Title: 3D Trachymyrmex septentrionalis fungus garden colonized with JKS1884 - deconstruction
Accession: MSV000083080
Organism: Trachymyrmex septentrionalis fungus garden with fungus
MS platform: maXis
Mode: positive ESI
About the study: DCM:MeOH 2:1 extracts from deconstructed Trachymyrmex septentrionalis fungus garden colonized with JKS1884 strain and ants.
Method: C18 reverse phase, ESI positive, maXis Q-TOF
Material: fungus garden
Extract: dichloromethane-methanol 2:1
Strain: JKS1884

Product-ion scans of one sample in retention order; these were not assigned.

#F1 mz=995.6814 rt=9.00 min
ProductMz;height
995.678;90.8
909.611;49.9
908.594;47.7
907.594;100.0
861.550;40.4
821.521;52.6
781.490;37.5
779.500;47.2
709.426;39.3
669.402;46.3
629.365;40.7
445.255;38.0
335.217;63.1
333.203;55.8

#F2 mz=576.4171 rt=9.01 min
ProductMz;height
574.629;7.6
476.297;5.6
475.293;7.3
420.237;11.0
419.234;32.5
364.175;38.5
363.169;100.0
307.108;49.0
295.296;6.9
284.329;5.5
271.317;5.4
251.047;13.0
151.113;5.8
123.119;4.7

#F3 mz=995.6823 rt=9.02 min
ProductMz;height
995.682;100.0
949.638;38.7
909.607;61.3
907.589;39.6
867.567;38.7
849.547;36.6
821.519;40.2
781.490;50.8
779.476;45.3
709.430;39.1
670.410;33.1
669.397;66.3
445.254;37.1
335.217;33.8

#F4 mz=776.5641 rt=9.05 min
ProductMz;height
776.566;100.0
774.872;1.0
758.547;0.5
618.422;1.1
617.415;1.5
524.307;0.5
505.330;0.6
497.320;0.5
496.325;0.9
434.314;1.0
433.311;1.5
431.308;0.6
355.067;0.9
184.071;0.9

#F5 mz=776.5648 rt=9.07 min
ProductMz;height
776.565;100.0
774.875;1.1
729.461;1.1
618.420;2.4
617.422;5.9
497.332;0.9
435.303;0.9
434.309;1.2
433.305;4.8
346.267;1.5
279.230;0.9
207.097;1.2
184.071;3.1
135.116;1.0

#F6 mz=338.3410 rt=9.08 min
ProductMz;height
338.340;100.0
336.328;9.1
321.327;6.7
320.330;20.8
315.791;4.9
296.324;5.2
270.270;3.7
254.241;3.7
221.116;4.1
180.184;4.2
137.128;3.7
134.071;4.1
124.120;3.5
110.099;8.1

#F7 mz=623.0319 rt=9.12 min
ProductMz;height
623.033;90.3
620.705;46.9
558.017;27.5
541.010;8.9
540.006;100.0
477.988;35.8
475.995;19.8
455.987;18.0
415.972;12.8
413.980;13.1
393.971;23.4
351.962;7.8
331.951;9.4
289.943;6.7

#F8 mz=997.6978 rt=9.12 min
ProductMz;height
997.698;44.2
910.611;54.4
909.607;87.4
892.603;32.4
891.598;45.1
822.524;51.4
821.517;100.0
803.503;27.4
757.485;27.9
739.475;21.5
709.427;24.0
669.396;44.5
597.373;31.5
335.221;27.1

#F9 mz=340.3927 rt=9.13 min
ProductMz;height
340.392;100.0
338.341;91.4
338.289;3.3
321.329;1.8
320.322;3.8
296.333;2.9
294.320;1.8
265.210;2.0
256.267;2.2
191.108;1.8
114.097;3.1
109.105;2.4
97.086;3.4
96.086;4.6

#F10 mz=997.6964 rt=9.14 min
ProductMz;height
997.696;62.4
910.607;55.0
909.607;100.0
891.596;53.0
822.522;40.0
821.519;71.8
797.516;42.5
780.514;31.2
779.508;36.2
739.480;39.3
709.427;44.9
669.398;40.2
597.377;30.1
335.218;54.2

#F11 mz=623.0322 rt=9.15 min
ProductMz;height
623.032;91.1
620.706;38.1
558.017;34.7
541.003;9.8
540.006;100.0
477.989;38.1
475.994;23.3
455.989;19.8
415.973;14.9
413.974;15.7
393.969;25.8
353.955;7.0
351.962;12.4
331.955;11.8

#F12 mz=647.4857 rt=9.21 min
ProductMz;height
647.489;7.1
645.481;3.5
559.403;3.3
521.380;5.4
520.370;34.1
519.362;100.0
519.290;3.8
450.330;3.3
340.390;3.0
335.147;3.0
313.288;6.1
263.121;9.1
208.103;4.0
207.096;8.1

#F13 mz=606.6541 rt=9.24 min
ProductMz;height
606.653;100.0
604.669;4.7
591.673;1.7
590.664;2.7
433.300;1.8
352.394;6.5
340.392;2.2
326.376;1.7
324.335;3.6
323.329;5.3
297.327;2.5
296.333;3.2
284.326;2.6
267.269;5.2

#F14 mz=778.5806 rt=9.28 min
ProductMz;height
778.581;100.0
774.879;1.4
774.634;1.4
760.604;1.4
708.627;1.3
707.636;2.9
706.633;3.0
618.413;1.3
617.413;1.3
434.306;1.6
433.304;5.3
389.253;1.5
335.218;1.4
184.074;3.3

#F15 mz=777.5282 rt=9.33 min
ProductMz;height
777.529;20.3
743.527;14.5
689.446;5.9
631.430;10.7
618.419;10.5
617.419;27.5
616.446;8.1
615.429;7.6
505.329;10.8
463.286;6.3
434.309;31.3
433.307;100.0
431.301;9.2
333.205;7.4

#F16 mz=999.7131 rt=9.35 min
ProductMz;height
999.707;67.9
912.622;40.3
911.619;100.0
893.616;21.8
823.531;26.8
782.482;25.5
781.485;57.0
763.475;22.2
669.399;28.5
629.367;43.5
599.389;21.4
433.251;21.9
393.183;20.0
335.216;31.6

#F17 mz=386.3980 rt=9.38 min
ProductMz;height
369.392;9.6
368.384;19.8
339.387;3.9
338.382;4.6
324.353;2.6
301.325;15.5
300.326;92.4
300.256;2.7
286.345;2.9
285.336;21.1
284.330;100.0
283.319;13.3
282.315;78.3
156.171;3.6

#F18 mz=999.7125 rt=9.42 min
ProductMz;height
999.715;99.8
913.637;35.2
911.628;31.8
872.598;30.8
871.592;64.2
869.572;37.9
784.502;30.6
783.507;68.7
742.464;43.1
741.461;82.7
630.369;46.5
629.366;100.0
590.335;29.3
589.339;76.9

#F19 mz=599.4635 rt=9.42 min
ProductMz;height
599.458;97.3
597.628;10.9
596.682;5.8
596.632;5.9
499.376;6.4
358.397;5.8
340.358;5.5
318.215;25.8
317.208;100.0
311.308;6.4
300.286;9.7
284.314;5.2
263.160;5.3
128.074;5.0

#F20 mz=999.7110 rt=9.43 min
ProductMz;height
999.718;38.6
871.588;30.8
853.574;24.0
783.506;28.1
759.502;27.4
744.474;17.2
743.469;22.3
741.455;37.5
630.371;31.8
629.364;100.0
601.326;20.0
590.342;17.0
589.329;50.3
445.260;20.1

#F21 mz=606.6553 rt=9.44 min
ProductMz;height
606.657;100.0
604.665;8.2
590.652;4.2
352.393;3.3
340.391;1.8
323.330;6.8
298.341;1.8
298.308;1.8
296.330;7.9
284.333;3.1
284.302;2.7
272.284;2.0
268.269;2.1
267.266;7.3

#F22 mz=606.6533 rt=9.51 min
ProductMz;height
606.654;100.0
604.675;4.7
604.625;2.3
352.394;4.9
326.375;2.5
325.207;2.5
323.328;5.2
323.193;1.7
296.332;2.2
284.324;3.3
282.323;2.0
267.268;6.6
149.113;1.6
95.083;1.8

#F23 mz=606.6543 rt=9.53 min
ProductMz;height
606.653;100.0
604.651;2.7
603.622;1.8
603.479;1.5
590.664;2.3
352.381;1.7
323.332;3.9
300.327;1.3
296.330;3.9
284.336;1.3
268.269;1.9
267.265;5.6
265.248;1.3
227.086;1.2

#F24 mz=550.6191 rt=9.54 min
ProductMz;height
550.626;100.0
548.603;6.0
548.572;3.5
534.588;4.7
357.394;4.3
356.389;13.5
338.380;3.3
300.323;6.3
297.331;4.0
296.330;24.9
284.333;6.4
282.313;4.0
268.274;9.0
267.269;27.9

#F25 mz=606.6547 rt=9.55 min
ProductMz;height
606.653;100.0
604.654;3.1
604.490;1.9
590.662;2.0
496.263;4.2
495.260;4.8
439.201;4.4
383.141;2.9
352.392;5.5
323.330;5.9
300.325;2.1
296.330;2.8
282.330;2.0
267.268;4.1

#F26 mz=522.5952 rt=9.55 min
ProductMz;height
522.594;100.0
520.578;6.8
506.554;1.6
370.414;1.6
300.336;1.5
297.345;1.6
296.330;2.6
283.316;1.4
282.305;2.4
271.311;2.3
270.315;6.3
268.298;1.5
256.294;2.1
239.241;3.9

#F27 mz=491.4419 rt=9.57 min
ProductMz;height
491.442;100.0
489.426;15.0
401.352;2.2
352.814;3.6
350.334;2.1
349.204;2.5
336.804;2.3
326.391;3.7
305.096;2.5
284.330;2.4
272.288;2.6
270.240;2.9
242.288;2.7
149.811;2.2

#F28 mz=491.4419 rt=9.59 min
ProductMz;height
491.443;100.0
489.422;11.9
475.275;1.3
381.810;1.5
361.794;1.6
343.296;1.4
325.808;1.5
284.337;2.7
251.131;1.7
212.242;1.6
210.151;1.3
149.056;1.5

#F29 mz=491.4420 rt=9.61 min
ProductMz;height
491.444;100.0
489.424;13.5
340.387;2.9
333.842;2.2
332.852;2.4
326.813;2.9
309.103;2.3
284.330;2.4
281.812;2.1
270.317;3.1
242.286;4.4
226.890;2.2
192.106;2.5
114.108;2.1

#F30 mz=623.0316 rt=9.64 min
ProductMz;height
623.030;77.2
620.702;100.0
559.024;6.7
558.017;20.2
540.005;72.2
477.990;27.1
475.996;24.8
455.988;16.2
415.973;9.0
413.977;8.1
393.966;13.2
331.952;8.4
300.324;17.2
300.288;6.7

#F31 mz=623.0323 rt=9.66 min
ProductMz;height
623.031;100.0
620.706;83.0
558.016;31.6
541.010;10.4
540.005;88.1
477.989;41.7
475.992;21.3
457.981;11.0
455.988;18.2
415.972;14.1
413.974;10.5
393.966;15.8
331.954;12.4
300.323;17.5

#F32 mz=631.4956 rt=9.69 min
ProductMz;height
588.465;1.6
587.438;15.5
586.436;36.9
532.379;5.0
531.378;23.0
530.374;76.5
476.314;5.2
475.315;30.3
474.312;100.0
419.254;5.6
418.250;24.9
362.184;6.8
306.123;3.9
282.155;2.0

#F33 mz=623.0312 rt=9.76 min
ProductMz;height
623.032;86.9
620.704;100.0
620.640;9.1
558.016;32.8
540.006;81.6
477.987;31.7
475.993;28.6
455.985;20.1
415.969;16.7
413.979;9.5
393.973;10.2
300.325;22.8
300.288;16.6
282.281;11.9

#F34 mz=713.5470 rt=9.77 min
ProductMz;height
713.546;37.3
696.548;1.0
695.535;2.3
669.437;1.6
497.278;1.1
474.374;1.9
435.310;3.1
434.310;34.4
433.306;100.0
378.323;1.2
365.285;1.3

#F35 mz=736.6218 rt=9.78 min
ProductMz;height
500.394;22.1
498.377;23.7
475.378;25.5
474.378;60.9
456.365;10.0
393.309;18.0
378.324;25.9
377.317;100.0
251.179;12.1
236.148;60.1
191.105;12.4
159.120;15.4
155.083;9.4
147.116;8.1

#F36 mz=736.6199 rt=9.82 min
ProductMz;height
500.385;31.2
498.378;45.8
475.386;41.6
474.378;100.0
456.363;38.1
393.318;42.9
378.321;30.8
377.323;54.6
339.250;28.7
236.146;52.9
191.105;24.3
157.101;21.1
145.100;27.0
123.121;22.0

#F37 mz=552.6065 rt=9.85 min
ProductMz;height
552.605;71.6
550.623;100.0
534.586;7.2
357.393;6.9
356.388;18.3
340.389;6.5
339.377;3.6
338.379;7.1
300.321;5.7
297.334;5.7
296.332;41.7
284.332;8.5
268.269;4.7
267.265;26.5

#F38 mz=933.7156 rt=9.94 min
ProductMz;height
933.720;52.7
917.720;14.4
916.706;16.7
915.703;24.2
847.620;15.3
846.627;64.2
845.628;100.0
793.587;14.9
680.500;22.4
653.469;22.6
635.456;15.1
565.386;14.5
335.219;25.4
317.205;16.0

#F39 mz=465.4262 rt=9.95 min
ProductMz;height
465.426;100.0
424.484;1.4
360.209;1.5
357.392;2.2
356.387;17.4
340.396;5.5
338.372;10.7
336.360;1.6
327.218;1.8
284.295;1.4
282.306;2.0
268.302;1.5
240.257;1.4
183.174;2.1

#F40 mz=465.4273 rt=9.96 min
ProductMz;height
465.425;100.0
357.409;1.2
356.386;10.4
342.406;1.0
340.386;2.4
338.377;7.1
338.319;1.1
333.185;1.1
300.318;1.0
297.239;1.0
267.265;1.6
249.111;0.9
198.223;0.8
183.179;0.9

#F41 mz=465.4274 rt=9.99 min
ProductMz;height
465.426;100.0
356.383;10.9
341.392;1.2
340.392;4.8
338.376;12.3
329.206;0.9
300.323;2.2
297.243;1.3
284.332;1.2
282.311;1.0
272.295;1.0
223.059;0.9
214.256;1.0
170.190;1.1

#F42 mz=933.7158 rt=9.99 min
ProductMz;height
933.719;70.7
916.711;26.6
915.713;29.9
847.634;22.2
846.626;59.6
845.626;100.0
804.622;38.9
794.601;15.5
793.596;18.4
764.592;21.4
680.496;34.3
653.475;27.7
335.219;38.1
317.210;17.1

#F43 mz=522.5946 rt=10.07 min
ProductMz;height
522.594;100.0
520.576;4.1
507.563;1.2
300.324;1.4
298.312;1.3
296.334;3.4
284.331;1.9
282.311;3.5
272.296;1.4
270.312;3.5
270.277;2.2
268.302;2.0
267.271;3.7
239.237;2.7

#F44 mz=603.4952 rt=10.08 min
ProductMz;height
603.495;100.0
601.466;1.3
600.545;1.3
391.664;0.9
326.379;1.6
323.330;3.5
298.312;1.1
296.332;1.5
284.327;1.5
267.264;4.0
211.156;0.9
146.108;1.0
135.043;1.0
97.103;1.0

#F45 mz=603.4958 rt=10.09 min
ProductMz;height
603.494;100.0
601.558;1.0
601.518;1.8
559.263;0.9
425.400;1.0
354.375;1.3
340.391;1.8
326.372;1.7
323.327;1.4
298.341;1.4
284.330;2.2
282.317;0.9
267.267;3.8
177.051;0.9

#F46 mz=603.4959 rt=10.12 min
ProductMz;height
603.495;100.0
601.542;4.8
601.490;8.9
341.328;4.1
340.401;7.5
326.378;8.6
310.349;6.5
298.346;4.4
284.329;10.7
267.267;8.8
262.108;3.5
217.110;3.8
111.083;4.8
107.084;4.4

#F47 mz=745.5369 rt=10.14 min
ProductMz;height
745.536;7.2
727.521;4.6
659.457;5.2
658.452;18.0
657.447;42.2
629.455;4.1
505.330;4.0
492.320;6.3
435.318;4.4
434.311;32.8
433.307;100.0
335.220;12.9
317.208;4.1
247.128;8.1

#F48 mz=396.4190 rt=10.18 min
ProductMz;height
396.416;100.0
394.346;3.2
379.414;6.2
378.425;4.9
326.347;3.5
312.329;5.4
308.327;5.9
298.314;5.8
284.298;13.8
199.009;3.5
146.116;3.2
109.103;5.0
100.078;5.2
95.091;3.7

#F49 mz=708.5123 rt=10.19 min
ProductMz;height
665.460;5.3
664.458;20.3
663.453;42.8
609.399;6.9
608.392;33.7
607.391;85.8
553.338;8.1
552.330;35.5
551.327;100.0
497.268;6.0
496.268;30.3
495.266;89.6
440.204;4.6
439.203;18.7

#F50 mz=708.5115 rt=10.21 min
ProductMz;height
665.459;5.0
664.457;23.5
663.453;45.8
609.395;7.3
608.395;33.2
607.391;85.4
553.334;7.0
552.331;34.0
551.328;100.0
497.272;6.0
496.270;31.4
495.266;99.2
440.204;4.1
439.202;19.2

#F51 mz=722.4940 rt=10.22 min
ProductMz;height
686.437;4.5
685.436;100.0
664.459;8.0
663.456;13.6
609.397;2.8
608.393;12.3
607.392;30.2
553.337;3.0
552.331;11.8
551.328;41.8
496.269;12.6
495.265;40.0
440.206;2.5
439.203;8.7

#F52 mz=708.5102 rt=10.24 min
ProductMz;height
665.461;4.6
664.458;20.6
663.453;41.0
609.393;6.5
608.391;28.2
607.389;70.6
553.334;5.7
552.329;31.2
551.329;88.4
497.265;6.4
496.266;26.3
495.264;100.0
439.201;19.3
383.139;3.3

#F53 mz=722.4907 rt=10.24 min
ProductMz;height
686.440;5.2
685.436;100.0
664.455;10.9
663.454;16.1
609.403;2.8
608.393;13.2
607.391;41.9
553.333;3.9
552.330;15.9
551.327;54.2
497.272;3.2
496.267;15.4
495.264;54.3
439.202;7.3

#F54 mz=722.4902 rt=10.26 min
ProductMz;height
686.434;5.7
685.433;100.0
664.455;4.2
663.450;11.2
609.397;2.1
608.393;8.5
607.389;24.1
553.334;2.0
552.330;12.4
551.326;30.9
496.269;9.7
495.263;33.3
440.206;1.6
439.202;6.8

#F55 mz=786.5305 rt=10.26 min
ProductMz;height
664.456;3.1
663.449;5.9
608.388;4.3
607.390;8.6
552.328;4.4
551.327;14.6
496.270;4.7
495.261;12.2
439.200;1.8
126.103;2.3
125.083;15.5
124.088;100.0
123.093;13.8
122.098;5.4

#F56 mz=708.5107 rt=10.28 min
ProductMz;height
665.457;4.8
664.455;19.2
663.452;42.1
609.397;7.2
608.393;31.5
607.389;72.9
553.335;7.0
552.331;35.5
551.327;100.0
497.272;5.2
496.268;30.3
495.265;98.4
440.204;4.8
439.202;18.8

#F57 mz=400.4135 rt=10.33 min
ProductMz;height
369.399;4.5
368.400;3.2
345.353;8.4
344.349;37.1
344.314;3.2
314.342;5.3
300.335;8.4
285.332;5.5
284.334;15.4
283.318;19.5
282.314;100.0
268.306;4.1
251.167;3.6
100.111;3.6

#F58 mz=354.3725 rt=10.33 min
ProductMz;height
285.304;9.8
282.317;100.0

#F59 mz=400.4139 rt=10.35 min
ProductMz;height
398.435;4.0
380.429;4.1
345.357;10.2
344.353;49.0
300.326;9.2
290.003;4.3
286.312;4.1
284.328;35.3
283.321;35.2
282.316;100.0
184.199;3.9
170.195;4.0
133.102;3.9
116.107;5.2

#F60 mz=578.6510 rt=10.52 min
ProductMz;height
576.642;100.0
562.617;25.6
327.380;48.9
326.370;80.0
324.368;40.0
323.334;43.9
300.329;38.1
296.333;81.7
296.296;44.7
295.297;68.1
284.333;34.7
270.316;85.8
268.298;70.0
256.296;35.3

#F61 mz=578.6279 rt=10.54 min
ProductMz;height
578.622;100.0
576.643;13.6
562.629;4.0
326.380;6.7
324.360;3.6
323.326;3.6
300.332;4.3
296.333;11.5
295.297;3.1
284.334;5.7
270.314;6.8
268.302;5.9
267.269;6.3
256.305;4.5

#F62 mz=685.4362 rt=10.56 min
ProductMz;height
685.436;100.0
681.563;3.5
616.499;35.6
615.497;71.2
536.643;3.5
497.245;4.0
359.244;3.2
343.124;3.4
315.291;4.0
314.278;3.4
313.265;3.2
233.161;3.2
157.102;3.3
107.090;6.3

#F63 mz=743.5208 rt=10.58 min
ProductMz;height
743.525;28.8
740.545;4.0
533.354;4.7
524.302;5.2
506.332;4.3
505.326;5.8
492.324;13.1
451.293;3.6
434.308;23.1
433.309;100.0
378.329;4.9
377.328;4.0
334.205;6.0
333.203;46.7

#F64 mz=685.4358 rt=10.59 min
ProductMz;height
685.440;100.0
659.552;3.9
617.510;3.9
616.511;8.0
615.516;12.3
431.302;4.7
369.193;4.0
280.295;4.4
159.115;4.6

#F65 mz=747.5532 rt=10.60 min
ProductMz;height
747.552;21.0
729.552;4.1
619.427;4.0
618.420;19.0
617.419;40.8
506.333;4.4
505.330;17.5
493.320;4.4
492.315;17.4
435.314;13.6
434.312;40.4
433.307;100.0
337.240;4.4
333.199;7.7

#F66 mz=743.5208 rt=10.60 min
ProductMz;height
743.522;15.4
617.412;19.2
519.341;4.1
505.330;7.9
492.322;6.3
435.307;6.4
434.316;14.1
433.306;100.0
378.320;6.4
377.315;15.4
334.207;4.3
333.201;30.2
207.094;4.7
173.099;5.1

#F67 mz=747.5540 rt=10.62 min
ProductMz;height
747.555;19.0
729.564;3.2
619.425;3.5
618.419;30.6
617.417;54.1
599.404;3.4
505.325;3.3
492.324;4.1
435.312;9.3
434.312;29.5
433.306;100.0
307.165;2.9
261.112;4.3
207.100;12.3

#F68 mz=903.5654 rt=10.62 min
ProductMz;height
903.562;100.0
886.560;30.2
885.552;25.5
635.288;13.8
607.283;35.1
606.279;71.8
548.274;22.2
521.250;35.4
520.245;74.9
519.240;28.5
493.259;14.6
492.251;19.9
461.229;11.7
460.226;20.3

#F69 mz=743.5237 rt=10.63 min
ProductMz;height
743.534;7.6
741.634;5.6
729.549;5.5
617.418;67.1
475.385;6.4
434.322;6.2
433.311;100.0
378.326;9.5
377.318;23.9
335.212;10.3
333.209;9.6
191.108;5.2
161.095;5.4
153.097;5.1

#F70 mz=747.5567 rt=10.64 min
ProductMz;height
729.525;4.2
619.417;9.9
618.416;26.5
617.417;79.3
617.341;4.4
547.375;6.8
491.271;4.2
435.323;13.9
434.308;28.6
433.307;100.0
433.260;4.5
379.334;4.9
333.196;7.5
207.097;15.5

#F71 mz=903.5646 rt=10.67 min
ProductMz;height
903.568;100.0
886.561;27.9
635.288;16.5
607.290;36.9
606.284;98.6
593.275;14.4
575.269;17.1
548.278;22.2
521.253;26.9
520.246;88.7
519.237;29.5
505.226;13.3
492.252;27.0
460.225;20.2

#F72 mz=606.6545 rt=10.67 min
ProductMz;height
606.656;100.0
604.664;4.5
590.652;1.8
352.399;1.8
352.361;1.8
340.396;2.0
326.380;1.5
323.326;4.9
300.318;1.5
297.336;1.5
296.335;3.7
282.318;2.4
267.265;6.0
123.121;2.9

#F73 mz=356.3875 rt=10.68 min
ProductMz;height
356.387;21.2
354.406;100.0
339.378;3.6
338.382;8.0
244.261;11.7
228.260;4.2
227.265;4.0
226.276;4.4
226.247;5.2
212.236;3.6
198.224;4.5
179.067;3.6
114.131;4.8

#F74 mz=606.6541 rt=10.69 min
ProductMz;height
606.655;100.0
604.666;2.4
604.631;2.9
590.664;2.1
590.635;1.6
352.393;4.4
340.393;2.5
326.378;3.3
323.331;5.1
296.328;3.4
284.333;3.5
282.309;2.4
267.262;5.2
126.156;2.0

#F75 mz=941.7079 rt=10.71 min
ProductMz;height
923.685;20.8
854.624;55.5
853.613;100.0
836.603;31.0
835.619;26.8
766.541;21.2
765.536;35.5
741.531;27.6
725.521;21.9
724.532;24.1
701.483;26.9
629.477;25.9
461.360;20.6
240.062;19.8

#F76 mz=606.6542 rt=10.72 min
ProductMz;height
606.656;100.0
604.671;4.6
590.666;3.6
354.365;1.6
352.408;2.1
328.352;1.6
324.311;3.2
323.335;5.8
298.305;1.9
297.329;1.8
296.322;2.5
284.335;2.6
282.309;6.0
267.264;5.3

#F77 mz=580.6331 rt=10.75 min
ProductMz;height
580.639;55.7
578.629;100.0
563.629;4.7
562.617;4.6
356.393;4.5
324.358;5.3
323.333;4.2
300.326;9.8
295.297;7.7
284.328;4.2
282.318;7.0
270.317;5.1
268.299;3.9
267.270;10.1

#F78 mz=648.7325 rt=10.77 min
ProductMz;height
648.732;100.0
646.714;16.1
646.667;6.5
618.584;5.8
543.416;5.8
523.571;6.4
373.363;5.9
328.358;13.1
285.337;6.3
285.304;5.6
253.085;5.7
209.087;6.5
191.110;9.8
180.060;6.6

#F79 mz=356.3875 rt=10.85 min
ProductMz;height
354.409;100.0
354.273;4.1
338.369;4.2
313.191;4.1
311.353;14.4
310.347;73.7
300.321;6.9
286.304;13.1
282.319;4.2
268.297;4.7
254.284;5.5
228.267;5.4
212.240;4.5
171.198;4.5

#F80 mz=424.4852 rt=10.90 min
ProductMz;height
424.482;100.0
340.396;3.2
312.332;2.0
301.331;4.8
300.321;24.7
284.354;2.2
284.319;3.3
282.317;2.0
272.298;4.5
256.301;3.6
255.299;2.3
200.233;2.8
188.183;3.2
130.129;2.0

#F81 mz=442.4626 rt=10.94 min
ProductMz;height
440.511;9.6
439.509;26.5
424.448;29.9
422.471;14.4
357.396;27.9
356.390;58.5
352.388;12.3
341.398;30.6
340.392;100.0
339.380;13.2
338.381;99.9
296.326;9.9
282.317;14.2
165.025;7.8

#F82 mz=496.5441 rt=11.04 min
ProductMz;height
494.567;55.9
494.479;2.4
493.538;2.6
310.818;2.3
302.328;2.6
301.330;14.7
300.325;100.0
284.330;6.0
282.312;6.9
268.304;4.6
267.277;3.0
242.282;4.6
242.239;2.7
107.086;2.3

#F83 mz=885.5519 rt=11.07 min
ProductMz;height
885.555;100.0
828.565;1.6
827.536;2.2
826.547;1.8
825.533;3.2
758.593;2.2
757.597;8.3
757.552;2.5
713.581;1.2
594.290;1.8
575.265;6.7
515.235;2.6
207.105;1.6
125.092;1.8

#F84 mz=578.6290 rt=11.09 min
ProductMz;height
578.633;100.0
576.639;17.8
562.634;2.8
352.392;3.8
327.384;3.3
326.375;3.7
324.366;4.4
323.346;3.3
300.323;2.6
284.332;2.9
282.317;3.6
270.313;8.6
268.294;2.8
267.269;9.2

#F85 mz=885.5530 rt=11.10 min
ProductMz;height
885.555;100.0
826.518;2.0
825.553;2.0
758.614;4.1
758.568;2.0
757.666;3.1
757.611;6.5
745.677;2.1
547.267;2.7
517.390;2.3
481.312;2.5
351.148;2.1
239.085;2.0
207.092;2.7

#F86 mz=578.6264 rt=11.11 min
ProductMz;height
576.639;100.0
562.624;33.1
353.395;35.6
326.373;29.1
324.355;33.3
323.331;32.6
312.321;25.1
300.323;68.9
296.334;45.5
295.297;31.8
284.328;62.2
270.316;30.3
268.304;26.9
267.270;39.3

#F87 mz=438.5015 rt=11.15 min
ProductMz;height
438.499;100.0
436.496;5.7
435.230;4.5
379.416;4.4
356.389;5.5
339.380;8.1
338.380;18.4
326.366;5.5
284.294;6.8
261.036;5.3
200.209;5.0
186.229;5.2
158.204;4.5
158.186;4.6

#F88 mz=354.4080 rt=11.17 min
ProductMz;height
354.407;100.0
338.383;5.6
300.327;11.1
175.078;4.2

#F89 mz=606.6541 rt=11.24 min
ProductMz;height
606.652;100.0
604.669;2.9
604.625;2.5
520.573;2.1
340.394;2.9
323.327;5.7
300.324;2.1
298.308;2.3
297.337;2.5
296.339;5.0
284.327;5.1
282.315;3.1
268.269;3.1
267.263;8.8

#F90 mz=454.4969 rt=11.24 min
ProductMz;height
452.516;100.0
425.463;5.3
339.384;5.7
338.369;10.2
306.251;4.7
301.339;7.5
300.322;13.7
285.334;11.6
284.328;19.6
283.314;10.5
282.314;15.4
254.281;8.7
229.271;4.9
212.244;5.3

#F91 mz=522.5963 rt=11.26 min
ProductMz;height
522.594;100.0
520.578;6.8
506.570;3.5
354.374;2.5
340.388;1.8
300.323;4.9
296.329;4.2
282.313;2.3
270.316;6.0
268.296;3.6
267.269;2.4
240.246;2.0
239.237;2.8
95.090;1.5
